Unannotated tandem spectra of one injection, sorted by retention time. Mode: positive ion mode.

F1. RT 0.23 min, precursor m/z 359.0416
high: 359.042 | mid: 269.044 | low: 96.922, 199.993, 301.039, 204.023, 255.029, 232.890, 120.002, 227.013, 287.061, 116.991, 106.950, 341.032, 242.924, 254.965, 216.916, 259.000, 238.846, 272.071, 246.862, 134.016, 271.062, 282.755, 221.101, 302.021, 112.888, 235.058, 315.046, 299.010, 180.907, 222.883, 283.018, 288.917, 232.837, 357.181

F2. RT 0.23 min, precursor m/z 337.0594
high: 337.062 | mid: 279.055, 233.051, 204.024, 96.921 | low: 216.925, 208.892, 261.038, 161.037, 82.943, 213.058, 219.024, 132.003, 218.892, 90.976, 138.059, 177.057, 247.073, 274.785, 80.947, 203.080, 276.063, 321.057, 91.979, 220.928, 164.933, 188.911, 104.993, 203.054, 207.013, 248.065, 146.020, 205.030, 273.961, 214.899, 148.021

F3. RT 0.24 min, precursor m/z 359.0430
high: 359.042 | mid: 269.047 | low: 301.036, 204.024, 96.920, 151.047, 257.045, 199.988, 132.002, 315.051, 175.043, 283.034, 241.024, 270.050, 260.992, 80.948, 191.044, 255.032, 135.019, 243.031, 138.051, 179.066, 183.191, 196.868, 316.038, 225.886, 112.894, 182.048, 240.959, 207.975, 287.064, 297.041, 314.288, 201.908, 222.028, 227.010

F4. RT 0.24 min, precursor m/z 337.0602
high: 337.061 | mid: 279.057 | low: 204.023, 247.067, 178.008, 235.065, 219.025, 261.048, 217.055, 132.002, 203.077, 233.051, 162.054, 160.034, 206.891, 90.976, 191.077, 146.019, 221.084, 277.024, 221.026, 170.947, 138.053, 233.907, 164.924, 176.037, 309.046, 190.002, 212.956, 275.060, 278.914, 213.055, 244.987, 130.063, 175.043, 236.072

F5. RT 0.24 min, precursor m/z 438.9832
high: 403.006 | mid: 381.024, 82.943, 80.947 | low: 438.988, 404.009, 382.029, 274.844, 207.008, 196.864, 256.826, 135.002, 200.857, 258.814, 199.992, 198.860

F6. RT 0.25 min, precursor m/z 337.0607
high: 337.061 | mid: 204.024 | low: 279.057, 203.076, 132.003, 235.067, 247.063, 221.088, 178.007, 233.051, 217.054, 138.052, 280.054, 175.045, 146.017, 90.977, 261.042, 205.025, 203.049, 189.058, 232.999, 279.003, 284.079, 172.980, 177.059, 104.991, 173.140, 145.987, 176.047, 219.068, 222.000, 227.982, 258.166

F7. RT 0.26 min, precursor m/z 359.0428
high: 359.042 | mid: 269.048 | low: 301.038, 255.034, 287.059, 199.989, 315.052, 204.021, 323.020, 96.922, 271.057, 302.041, 270.046, 227.012, 256.000, 313.022

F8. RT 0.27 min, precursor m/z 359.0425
high: 359.043 | mid: 269.049, 199.989 | low: 204.024, 255.030, 301.034, 226.003, 315.054, 287.055, 297.038, 239.040, 257.044, 160.971, 97.076, 134.019, 200.063, 237.024, 271.054, 241.025, 80.949, 269.084

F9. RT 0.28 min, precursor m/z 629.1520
high: 337.061 | mid: 338.064, 315.081 | low: 629.153

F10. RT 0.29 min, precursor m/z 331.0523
high: 331.052 | mid: 305.065, 287.053 | low: 198.006, 243.065, 269.050, 203.051, 261.079, 227.037, 251.031, 288.057, 83.081, 140.007, 161.043, 163.058, 193.999, 223.041, 154.052, 181.063, 243.028, 196.034, 288.931, 289.053, 294.006, 329.035, 213.001, 126.018, 180.900, 288.148, 306.060, 199.041, 166.960, 207.038, 241.046, 137.038, 217.075

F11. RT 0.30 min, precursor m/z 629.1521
high: 337.061 | mid: 338.067, 315.079 | low: 629.155

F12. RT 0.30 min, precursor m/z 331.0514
high: 331.051 | mid: 243.065, 287.061, 269.049 | low: 225.052, 305.067, 203.050, 181.065, 251.032, 182.029, 226.042, 190.012, 231.062, 196.050, 283.994, 315.069, 179.048, 214.997, 252.036, 140.003, 216.014, 108.013, 169.061, 181.026, 211.996, 171.113, 199.071, 209.022, 328.896, 211.066, 183.039, 150.017, 174.025, 157.028, 198.003, 261.072

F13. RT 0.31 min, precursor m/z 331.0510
high: 331.051 | mid: 287.054, 269.042 | low: 305.064, 243.072, 225.055, 270.042, 150.052, 245.045, 166.057, 173.056, 179.049, 215.029, 217.087, 259.057, 261.090, 125.986, 170.013, 171.078, 181.018, 195.041, 181.059, 261.072, 288.056, 186.010, 200.074, 227.018, 305.009, 207.037, 216.015, 137.985, 140.002, 199.075, 271.048, 212.087, 257.077

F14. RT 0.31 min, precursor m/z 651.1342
high: 315.079, 359.043 | mid: 651.134 | low: 316.084, 269.048

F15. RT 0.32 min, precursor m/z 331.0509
high: 331.053 | mid: 305.065, 287.052, 225.054 | low: 243.065, 269.041, 128.003, 288.055, 154.016, 227.056, 199.048, 234.032, 219.063, 287.124, 320.118, 181.075, 251.056, 308.116, 110.995, 246.005, 199.067, 306.063, 261.016, 208.007, 124.007, 303.051, 162.040, 203.027, 207.969, 123.089, 285.073, 329.092, 308.080, 279.070

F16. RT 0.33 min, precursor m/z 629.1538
high: 337.061 | mid: 338.064, 315.081 | low: 629.154

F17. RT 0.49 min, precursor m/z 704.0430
high: 644.018 | mid: 643.965, 645.064, 416.132, 652.026, 488.016 | low: 531.863, 616.967, 685.952, 563.013, 644.753, 402.996, 582.842, 674.881, 306.856, 381.018, 674.624, 316.078, 645.008, 388.991, 492.036, 376.919, 643.904, 358.856, 664.895, 646.563

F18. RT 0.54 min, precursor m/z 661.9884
high: 659.988 | mid: 622.029, 661.990, 315.083, 528.961, 542.977, 546.320 | low: 558.039, 138.908, 516.938, 560.971, 626.723, 641.030, 484.851, 616.040, 410.959

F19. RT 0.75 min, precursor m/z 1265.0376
high: 644.008 | mid: 645.024, 953.842, 870.363 | low: 864.591, 640.937, 1211.367, 973.190, 1120.169, 643.949, 1080.509, 840.389, 1214.732, 623.044

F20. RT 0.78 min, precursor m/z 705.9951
high: 644.008 | mid: 645.017 | low: 602.014, 640.779, 203.049, 646.046, 646.016, 642.967, 643.869, 644.164, 509.936, 618.225, 474.916

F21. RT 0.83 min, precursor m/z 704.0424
high: 644.011 | mid: 645.007, 643.942 | low: 646.023

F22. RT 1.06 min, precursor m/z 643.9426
high: 288.920, 440.879, 639.450, 413.920, 464.849, 550.758, 526.873, 540.891, 580.926

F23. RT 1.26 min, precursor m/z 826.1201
high: 622.031 | mid: 188.067, 205.097, 623.032 | low: 409.951, 619.837, 625.660, 351.968, 206.108, 317.046, 202.928, 478.993, 393.981, 146.056

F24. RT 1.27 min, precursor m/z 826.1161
high: 622.029 | mid: 623.033, 205.097, 644.023, 766.433, 624.031, 188.071, 400.966 | low: 497.412, 602.977, 203.054, 650.967, 703.021, 198.051, 204.055, 295.695, 467.942, 485.963, 525.030, 738.945, 644.812, 684.989, 249.060, 319.899, 645.040, 729.621, 762.256, 540.004, 622.313, 436.032, 622.847, 189.074, 472.826

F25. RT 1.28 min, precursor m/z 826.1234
high: 622.028 | mid: 205.098, 623.032 | low: 644.015, 203.053, 556.006, 332.328, 186.957, 254.928, 290.928, 457.979

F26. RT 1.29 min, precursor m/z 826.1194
high: 622.030, 205.098 | mid: 623.034, 188.068 | low: 644.012, 680.035, 751.406, 203.055, 793.921, 621.964

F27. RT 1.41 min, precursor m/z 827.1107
high: 622.027 | mid: 188.069, 205.097 | low: 623.029, 249.063, 644.000, 644.026, 189.074

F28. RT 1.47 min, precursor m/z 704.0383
high: 644.013 | mid: 645.024 | low: 86.093, 623.944, 608.693

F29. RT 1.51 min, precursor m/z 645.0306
high: 338.954, 352.895, 556.892, 301.000, 641.852, 482.836, 394.060, 553.908

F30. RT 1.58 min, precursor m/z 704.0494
high: 644.010 | mid: 645.008 | low: 646.015

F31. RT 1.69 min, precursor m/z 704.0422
high: 644.012 | mid: 645.009, 84.080 | low: 646.017, 582.011, 220.744, 454.969, 538.935, 589.830

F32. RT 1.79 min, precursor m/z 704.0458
high: 644.008 | mid: 645.016 | low: 585.480, 175.033, 644.962, 464.663

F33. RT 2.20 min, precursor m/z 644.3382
high: 644.341 | mid: 230.115, 616.351, 393.047, 642.816, 545.311, 642.671, 594.301, 330.185, 202.114, 526.852, 555.038, 635.814, 557.264, 175.122, 530.296, 267.150, 448.882, 470.268, 374.933, 222.122, 272.019, 417.257, 470.832, 226.949, 274.911, 312.159, 496.921, 512.801 | low: 488.741, 329.180, 559.240, 605.973, 356.227, 496.741, 548.929

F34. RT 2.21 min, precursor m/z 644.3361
high: 644.331, 309.077, 230.108 | mid: 524.521, 514.229, 175.117, 206.090, 214.107, 371.198, 455.009, 376.930, 586.307, 183.113, 484.940, 186.088, 578.469, 329.160, 386.856, 462.888, 530.797, 226.954, 287.105, 457.116, 545.330, 119.093, 309.025, 316.110, 464.151, 531.179, 603.030, 639.757, 212.100, 515.137, 478.903, 483.208, 603.299

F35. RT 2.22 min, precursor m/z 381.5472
high: 86.096, 357.723, 175.119 | mid: 358.224, 116.068, 185.137, 157.135, 201.091, 199.074, 129.114, 307.041, 299.679, 313.199, 159.097, 349.704, 289.166, 316.105 | low: 376.205, 240.129, 338.181, 112.086, 250.938, 285.156, 300.049, 289.203, 300.162, 301.174, 280.861, 357.099

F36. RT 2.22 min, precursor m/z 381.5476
high: 86.095, 357.725 | mid: 358.222, 185.125, 169.104, 157.136, 175.117, 312.046, 349.206, 95.065, 318.663, 331.215, 340.698, 333.116, 253.161, 320.808, 172.065 | low: 308.161, 359.074, 370.014, 197.134, 342.217, 357.654, 359.246, 255.094, 352.132

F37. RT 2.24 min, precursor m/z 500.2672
high: 500.270, 120.084, 340.172 | mid: 129.101, 428.725, 495.377, 386.184, 495.273, 397.907, 87.095, 494.605, 462.248, 410.871, 372.694, 274.134, 256.961, 270.976, 276.177, 453.159, 116.046, 219.090, 380.230, 111.077, 296.145, 473.907, 363.167, 483.255, 177.100, 494.929, 402.795, 465.169, 196.141, 131.141

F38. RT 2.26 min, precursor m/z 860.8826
high: 274.091, 292.101 | mid: 204.086, 186.076, 844.200, 167.033, 812.869, 843.796, 843.601, 844.001, 300.153, 811.792, 810.996, 126.056, 454.157, 275.097, 830.620, 813.036, 851.982, 752.030, 810.836, 785.860, 823.020, 179.035, 644.018, 205.086, 843.387, 737.510, 366.142, 779.923, 152.040, 719.899, 294.110, 647.161, 214.069, 833.197

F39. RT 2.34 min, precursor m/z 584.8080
high: 500.764, 584.808, 501.269 | mid: 452.239, 169.094, 582.789, 558.012, 514.294, 501.774, 315.193, 526.222, 370.924, 540.601, 500.668 | low: 472.106, 400.105, 232.971, 400.024, 434.227, 522.791, 557.272, 375.980, 517.079, 180.118, 444.912, 183.146, 528.321, 127.052, 382.908, 135.001, 259.098, 501.669, 280.173, 102.055

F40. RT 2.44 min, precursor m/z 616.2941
high: 540.008, 141.066, 274.101, 313.114, 596.955, 534.803, 608.328, 159.075, 561.287, 475.981, 616.292, 270.913 | mid: 558.016, 227.910, 267.942, 478.757, 569.146, 393.972, 117.058, 499.172, 521.013, 554.952, 269.128, 320.122, 130.047, 371.138, 536.012, 554.605, 592.961, 413.976, 610.314, 425.133, 553.108, 610.639, 614.040, 238.080

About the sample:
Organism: Homo sapiens
MS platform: maXis
Title: DrugMetabolism
